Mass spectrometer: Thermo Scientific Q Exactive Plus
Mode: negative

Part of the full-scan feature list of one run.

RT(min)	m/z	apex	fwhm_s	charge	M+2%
0.07	89.024	1.0e6	2	-	-
0.17	91.004	1.4e5	4	-	-
0.18	88.988	6.5e5	4	-	-
0.20	89.024	1.0e6	5	-	-
0.23	89.025	8.4e5	2	-	-
0.24	117.019	1.6e5	9	-	-
0.29	89.024	9.8e5	4	-	-
0.34	89.024	1.0e6	4	-	-
0.34	117.019	1.6e5	8	-	-
0.34	88.988	7.0e5	10	-	-
0.36	96.970	2.2e5	18	-	-
0.42	88.988	6.3e5	3	-	-
0.42	91.004	1.5e5	22	-	-
0.43	96.970	2.1e5	6	-	-
0.43	121.030	2.0e5	40	-	-
0.44	88.988	7.3e5	14	-	-
0.44	89.024	9.3e5	3	-	-
0.48	117.019	1.5e5	2	-	-
0.54	96.970	2.0e5	8	-	-
0.61	146.966	3.7e5	32	-	-
0.62	192.959	4.3e5	2	-	-
0.63	175.969	8.1e5	6	-	-
0.63	304.909	1.7e5	4	-	-
0.63	275.906	1.5e5	4	-	-
0.63	148.950	1.1e5	5	-	-
0.64	403.930	1.7e5	4	1	46
0.64	156.930	1.2e5	5	-	-
0.64	200.920	8.6e4	5	-	-
0.66	844.909	6.1e5	3	1	42
0.66	730.380	4.2e5	3	-	-
0.66	843.910	3.8e5	3	-	-
0.66	959.878	2.8e5	3	1	-
0.66	958.877	2.6e5	3	-	-
0.66	701.887	2.3e5	3	-	-
0.66	957.878	2.1e5	3	-	-
0.66	901.904	2.1e5	3	1	-
0.66	262.930	1.9e5	4	1	51
0.66	844.409	1.5e5	3	-	-
0.66	426.919	1.5e5	3	-	-
0.66	156.963	1.3e5	5	-	-
